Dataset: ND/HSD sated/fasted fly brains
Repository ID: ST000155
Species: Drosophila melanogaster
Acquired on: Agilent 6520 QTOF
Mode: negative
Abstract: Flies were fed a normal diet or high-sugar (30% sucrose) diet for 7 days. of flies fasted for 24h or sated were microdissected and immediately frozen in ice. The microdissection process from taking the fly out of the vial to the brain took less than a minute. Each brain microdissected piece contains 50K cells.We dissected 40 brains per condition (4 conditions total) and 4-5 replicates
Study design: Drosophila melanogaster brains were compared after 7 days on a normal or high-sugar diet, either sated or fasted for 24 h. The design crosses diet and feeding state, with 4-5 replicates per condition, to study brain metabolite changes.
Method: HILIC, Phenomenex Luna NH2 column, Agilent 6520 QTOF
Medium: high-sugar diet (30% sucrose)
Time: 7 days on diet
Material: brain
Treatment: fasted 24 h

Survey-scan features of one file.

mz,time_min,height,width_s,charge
860.501,2.86,6.8e2,9,-
284.267,2.86,6.6e2,16,-
696.495,2.88,7.4e2,8,-
676.524,2.90,1.6e3,8,1
674.512,2.90,1.5e3,6,1
253.217,2.90,1.3e3,11,-
822.494,2.90,9.0e2,12,1
796.483,2.90,8.5e2,12,-
684.462,2.91,1.8e3,7,-
800.492,2.91,1.5e3,13,1
176.983,2.91,1.2e3,19,-
824.518,2.91,1.1e3,16,-
111.019,2.91,8.2e2,14,-
256.236,2.93,9.1e2,12,-
341.106,2.95,8.8e2,6,-
254.903,2.96,8.1e2,30,-
152.934,2.98,9.4e2,10,-
205.159,3.00,1.8e3,11,-
235.181,3.03,1.9e3,38,-
300.267,3.03,7.9e2,9,-
186.975,3.03,7.9e2,12,-
336.328,3.03,7.8e2,19,-
1010.567,3.03,6.9e2,10,1
156.948,3.05,1.3e3,58,-
241.216,3.05,7.5e2,8,-
579.343,3.08,1.1e3,11,-
94.981,3.08,7.9e2,32,-
709.526,3.10,1.8e3,13,-
691.563,3.10,1.3e3,9,-
697.296,3.10,1.3e3,20,-
282.275,3.10,1.2e3,15,-
688.769,3.10,8.1e2,7,-
711.535,3.10,6.5e2,8,-
254.907,3.11,1.0e3,14,-
725.508,3.11,7.4e2,18,-
609.382,3.13,1.2e3,10,1
1015.985,3.13,1.2e3,133,-
176.930,3.13,9.3e2,20,-
233.048,3.13,7.6e2,8,-
247.057,3.13,7.0e2,17,-
681.493,3.15,1.7e3,17,1
98.952,3.15,1.1e3,35,-
192.901,3.16,1.1e3,21,-
254.958,3.16,7.3e2,27,-
388.815,3.16,7.2e2,42,-
581.347,3.18,1.1e3,8,-
292.889,3.18,7.7e2,13,-
134.047,3.20,1.6e3,27,-
132.936,3.20,1.4e3,39,-
326.108,3.20,7.8e2,14,-
237.098,3.20,6.8e2,18,-
336.896,3.21,9.1e2,16,-
134.973,3.21,7.1e2,39,-
697.469,3.23,8.7e2,14,-
285.099,3.25,1.9e3,120,-
208.070,3.25,1.4e3,78,-
417.243,3.25,1.4e3,9,-
705.558,3.25,7.4e2,13,-
527.305,3.26,1.3e3,10,1
653.462,3.26,1.1e3,13,-
205.159,3.26,1.0e3,40,-
703.541,3.28,1.5e3,19,1
677.525,3.28,1.2e3,14,-
328.268,3.28,8.8e2,16,-
212.074,3.28,8.5e2,38,-
227.198,3.28,8.0e2,9,-
138.940,3.28,7.9e2,49,-
964.772,3.28,7.0e2,6,1
603.451,3.30,1.8e3,13,1
285.047,3.30,8.9e2,44,-
152.933,3.30,6.9e2,24,-
212.908,3.30,6.7e2,15,-
1001.252,3.33,1.9e3,11,1
494.362,3.33,1.5e3,12,1
235.178,3.33,1.3e3,12,-
377.086,3.33,8.2e2,11,-
678.529,3.33,6.8e2,10,-
150.938,3.33,6.8e2,9,-
210.914,3.35,1.5e3,43,-
227.201,3.35,9.1e2,37,-
199.170,3.35,9.0e2,43,-
675.506,3.35,8.7e2,14,-
506.324,3.35,8.2e2,13,-
247.049,3.36,1.4e3,5,-
155.946,3.36,1.4e3,150,-
270.881,3.36,1.2e3,77,-
279.038,3.36,1.1e3,28,-
649.492,3.36,8.5e2,10,-
508.334,3.36,7.5e2,13,-
210.920,3.38,1.2e3,29,-
254.903,3.38,7.5e2,14,-
130.992,3.38,6.7e2,12,-
302.064,3.40,9.2e2,19,-
192.064,3.40,8.0e2,9,-
261.057,3.40,7.7e2,34,-
112.986,3.40,7.0e2,39,-
695.307,3.40,6.7e2,17,-
814.588,3.41,1.1e3,15,1
756.592,3.41,8.3e2,12,-
233.047,3.41,7.9e2,7,-
377.081,3.41,7.9e2,7,-
176.928,3.41,7.3e2,14,-
812.573,3.43,8.6e2,13,1
627.552,3.43,6.8e2,19,-
789.585,3.45,1.2e3,19,-
502.288,3.46,1.6e3,14,-
254.956,3.46,7.6e2,8,-
209.071,3.46,6.9e2,28,-
790.566,3.46,6.9e2,25,-
488.311,3.46,6.5e2,9,-
538.262,3.48,7.4e2,13,-
615.534,3.48,6.9e2,14,1
578.256,3.50,8.6e2,13,-
760.548,3.51,1.5e3,14,1
196.037,3.51,1.1e3,17,-
552.228,3.51,9.3e2,13,-
150.933,3.51,8.2e2,10,-
501.276,3.53,1.0e3,12,-
600.518,3.53,7.8e2,27,-
836.425,3.53,6.5e2,12,-
666.057,3.53,6.4e2,8,1
536.249,3.55,1.3e3,11,1
199.169,3.55,9.5e2,25,-
256.233,3.55,6.9e2,24,-
247.045,3.56,1.3e3,7,-
805.400,3.56,1.2e3,12,-
560.290,3.56,8.2e2,14,-
233.045,3.56,8.0e2,23,-
955.579,3.56,7.1e2,11,1
129.091,3.56,6.9e2,19,-
794.503,3.58,1.5e3,15,1
356.134,3.60,1.9e3,44,-
534.243,3.60,1.2e3,9,-
516.244,3.60,1.0e3,7,-
464.283,3.60,7.0e2,12,-
212.073,3.60,6.6e2,10,-
746.510,3.61,1.7e3,10,-
767.524,3.61,1.6e3,10,1
496.250,3.61,6.7e2,7,-
718.525,3.63,9.2e2,6,-
514.234,3.63,8.9e2,18,-
576.242,3.63,8.7e2,13,1
177.041,3.63,6.9e2,4,-
392.111,3.65,1.1e3,24,-
756.582,3.65,9.8e2,45,-
253.217,3.66,2.1e3,14,-
550.217,3.66,8.6e2,8,-
816.571,3.66,7.4e2,50,-
508.218,3.66,7.2e2,4,-
473.276,3.66,6.9e2,7,-
927.542,3.66,6.7e2,6,-
270.878,3.68,1.1e3,8,-
349.241,3.70,2.1e3,14,1
472.245,3.70,1.7e3,14,-
192.905,3.70,7.9e2,9,-
705.563,3.71,1.1e3,18,-
156.947,3.71,9.2e2,5,-
818.573,3.71,7.0e2,49,1
732.589,3.73,1.7e3,18,1
691.973,3.73,8.5e2,18,-
177.044,3.73,6.7e2,9,-
473.281,3.75,1.1e3,10,-
409.265,3.76,1.6e3,14,-
820.399,3.76,1.4e3,13,1
249.028,3.76,1.2e3,9,-
508.225,3.76,6.7e2,11,-
379.083,3.78,1.1e3,18,-
235.179,3.78,9.2e2,11,-
120.038,3.78,8.8e2,12,-
158.123,3.78,7.0e2,35,-
351.221,3.80,2.0e3,19,1
704.559,3.80,2.0e3,20,-
194.941,3.80,1.5e3,8,-
654.309,3.80,9.4e2,7,-
335.225,3.81,2.0e3,14,1
292.889,3.81,8.8e2,20,-
748.532,3.83,1.5e3,4,-
439.274,3.83,9.6e2,19,-
156.951,3.83,8.6e2,10,-
467.318,3.86,8.0e2,12,-
731.570,3.88,9.7e2,31,-
737.226,3.88,9.0e2,17,1
177.039,3.88,6.9e2,10,-
242.078,3.90,1.4e3,42,-
150.934,3.90,1.1e3,34,-
233.045,3.90,9.3e2,41,-
842.427,3.90,9.1e2,17,-
827.403,3.91,1.9e3,17,1
470.280,3.91,7.7e2,8,-
557.336,3.93,8.4e2,17,-
152.935,3.93,6.9e2,9,-
569.266,3.95,1.1e3,7,-
138.939,3.95,6.6e2,35,-
176.043,3.96,1.4e3,8,-
793.502,3.96,8.3e2,17,-
493.467,3.96,8.0e2,11,-
513.309,3.98,1.8e3,16,-
426.260,3.98,1.4e3,19,1
775.540,4.00,1.9e3,14,-
749.527,4.00,1.6e3,18,-
475.354,4.00,1.2e3,19,-
368.977,4.00,1.1e3,11,-
470.288,4.03,7.5e2,20,-
254.905,4.03,7.3e2,22,-
114.925,4.03,7.0e2,27,-
479.474,4.05,1.1e3,6,-
397.390,4.05,1.0e3,11,-
459.396,4.05,7.0e2,13,-
635.295,4.06,8.8e2,17,-
192.902,4.06,8.7e2,38,-
466.437,4.06,8.0e2,15,-
467.144,4.08,1.4e3,13,-
193.055,4.08,1.2e3,114,-
455.267,4.08,1.1e3,18,-
411.383,4.08,9.8e2,16,-
192.067,4.08,6.5e2,38,-
270.881,4.10,1.1e3,10,-
573.333,4.10,7.9e2,13,-
465.433,4.11,2.0e3,10,-
411.241,4.11,1.9e3,17,1
411.389,4.11,8.8e2,13,1
132.935,4.13,1.4e3,20,-
718.508,4.13,1.4e3,14,-
292.888,4.13,7.7e2,12,-
285.102,4.15,1.4e3,7,-
529.305,4.15,1.3e3,18,-
419.387,4.15,1.0e3,17,1
292.892,4.15,9.3e2,31,-
205.161,4.16,7.4e2,22,-
176.928,4.16,7.4e2,46,-
150.935,4.16,6.9e2,28,-
336.898,4.18,1.2e3,65,-
513.160,4.18,8.6e2,11,-
689.531,4.20,9.8e2,20,-
681.317,4.20,7.3e2,29,-
286.910,4.20,7.2e2,23,-
397.384,4.21,1.2e3,13,-
513.165,4.21,7.9e2,18,-
349.202,4.21,7.2e2,10,-
383.355,4.23,1.2e3,20,-
352.853,4.23,6.9e2,12,-
437.402,4.25,1.8e3,13,-
285.047,4.26,7.7e2,38,-
441.111,4.26,7.6e2,17,-
261.055,4.26,7.2e2,32,-
194.940,4.28,1.5e3,8,-
247.048,4.28,1.3e3,43,-
463.342,4.28,1.1e3,14,1
192.904,4.28,8.0e2,8,-
403.335,4.30,1.7e3,16,-
115.076,4.30,1.1e3,79,-
517.090,4.30,1.0e3,17,-
399.077,4.30,7.2e2,7,-
121.030,4.31,1.1e3,25,-
268.149,4.31,8.8e2,15,-
183.011,4.33,1.6e3,10,-
463.347,4.35,1.2e3,20,-
440.113,4.35,8.9e2,16,-
328.183,4.35,8.3e2,14,-
285.043,4.35,6.5e2,11,-
435.319,4.36,8.3e2,10,-
669.301,4.38,8.7e2,12,-
712.498,4.41,1.3e3,9,-
477.165,4.43,1.5e3,21,-
177.041,4.43,8.5e2,24,-
242.074,4.43,6.5e2,20,-
409.371,4.45,1.8e3,12,-
365.342,4.46,1.9e3,20,1
270.879,4.46,9.9e2,31,-
337.197,4.46,7.5e2,20,-
668.303,4.48,1.9e3,18,1
247.043,4.48,1.5e3,14,-
435.314,4.50,1.4e3,16,-
208.934,4.51,1.8e3,69,-
691.974,4.51,1.1e3,27,-
281.254,4.51,8.5e2,15,-
249.027,4.53,9.7e2,11,-
646.317,4.53,8.8e2,17,-
176.982,4.55,1.3e3,131,-
321.207,4.55,9.3e2,15,-
112.986,4.55,6.6e2,40,-
314.168,4.56,6.8e2,15,-
176.927,4.56,6.6e2,29,-
439.096,4.58,8.0e2,14,-
199.170,4.60,8.2e2,37,-
401.059,4.63,1.4e3,10,-
120.038,4.63,7.7e2,48,-
292.888,4.63,7.4e2,9,-
285.045,4.63,6.7e2,6,-
399.071,4.65,1.7e3,21,-
336.898,4.66,1.2e3,60,-
461.045,4.66,7.0e2,6,-
337.311,4.68,1.4e3,18,-
381.342,4.68,1.2e3,14,-
286.912,4.68,8.4e2,17,-
471.118,4.70,1.2e3,25,1
641.275,4.70,8.2e2,17,-
258.921,4.71,1.3e3,49,-
404.102,4.71,1.0e3,7,-
323.172,4.71,8.5e2,16,-
659.516,4.73,9.4e2,11,-
439.086,4.75,9.0e2,23,-
713.498,4.75,7.4e2,20,-
339.208,4.75,6.9e2,7,-
640.274,4.76,1.8e3,21,-
381.083,4.76,1.3e3,45,-
138.940,4.76,8.4e2,17,-
177.042,4.78,7.9e2,11,-
199.169,4.80,9.8e2,25,-
523.058,4.80,7.9e2,43,-
234.918,4.80,6.6e2,11,-
194.939,4.81,1.6e3,34,-
210.920,4.81,1.4e3,89,-
380.257,4.83,1.2e3,7,-
415.041,4.83,1.1e3,51,-
292.893,4.83,7.6e2,12,-
688.545,4.85,8.5e2,14,-
233.045,4.85,8.2e2,24,-
113.024,4.85,8.1e2,36,-
270.880,4.85,7.7e2,26,-
500.155,4.86,6.5e2,22,-
270.255,4.88,7.8e2,8,-
258.919,4.90,1.4e3,20,-
619.293,4.90,9.8e2,11,-
691.986,4.90,7.4e2,9,-
157.036,4.93,2.0e3,43,-
247.043,4.93,1.8e3,21,-
286.913,4.95,1.1e3,27,-
421.042,4.96,1.3e3,36,-
402.134,4.98,1.9e3,10,-
381.243,4.98,1.8e3,13,-
295.262,4.98,9.5e2,19,-
322.213,4.98,6.5e2,6,-
177.042,5.00,6.9e2,21,-
135.970,5.00,6.8e2,27,-
706.208,5.01,8.6e2,28,-
1042.039,5.01,7.0e2,89,-
258.922,5.03,1.1e3,10,-
309.161,5.03,9.8e2,14,-
307.263,5.03,8.4e2,19,-
131.089,5.03,6.7e2,34,-
685.228,5.05,8.6e2,13,-
743.164,5.05,7.7e2,19,-
209.082,5.06,1.5e3,19,-
378.231,5.06,1.1e3,17,-
367.246,5.06,9.2e2,27,-
323.250,5.08,7.9e2,8,-
457.229,5.08,7.2e2,23,-
339.093,5.08,6.8e2,14,-
625.380,5.10,2.0e3,21,-
177.038,5.11,6.5e2,26,-
729.558,5.13,1.2e3,8,-
134.973,5.13,7.5e2,17,-
423.040,5.15,1.4e3,15,-
176.930,5.15,1.0e3,5,-
376.218,5.16,1.6e3,30,-
212.074,5.16,6.6e2,27,-
624.368,5.16,6.5e2,18,-
421.041,5.18,1.3e3,22,-
339.215,5.20,7.1e2,8,-
403.138,5.20,6.7e2,19,-
288.909,5.20,6.4e2,33,-
322.218,5.21,1.1e3,13,-
205.158,5.21,7.9e2,29,-
417.043,5.21,7.3e2,19,-
209.076,5.21,6.7e2,21,-
282.402,5.23,8.7e2,12,-
129.091,5.23,6.7e2,90,-
623.364,5.25,1.3e3,23,-
292.891,5.25,8.7e2,27,-
261.057,5.25,8.7e2,12,-
958.978,5.25,8.2e2,16,-
383.065,5.25,7.7e2,23,-
1031.982,5.25,6.7e2,17,-
113.025,5.26,7.5e2,18,-
403.132,5.28,7.2e2,12,-
249.034,5.30,1.1e3,5,-
156.948,5.30,8.3e2,20,-
378.232,5.31,1.1e3,13,-
363.245,5.33,1.3e3,22,-
917.478,5.35,7.7e2,29,-
941.525,5.35,7.5e2,23,-
339.326,5.35,6.7e2,35,-
194.937,5.36,1.1e3,29,-
339.211,5.36,8.4e2,27,-
865.565,5.36,8.4e2,32,-
361.232,5.36,6.8e2,25,-
280.385,5.36,6.7e2,24,-
847.549,5.38,1.4e3,38,-
880.503,5.38,1.2e3,32,-
621.347,5.38,7.2e2,31,-
838.550,5.40,1.2e3,39,-
268.234,5.40,8.8e2,17,-
895.475,5.40,8.4e2,41,-
849.557,5.40,7.2e2,24,1
423.103,5.41,2.0e3,6,-
285.044,5.41,7.7e2,26,-
161.040,5.41,7.7e2,8,-
235.181,5.43,9.6e2,46,-
939.514,5.43,6.9e2,12,-
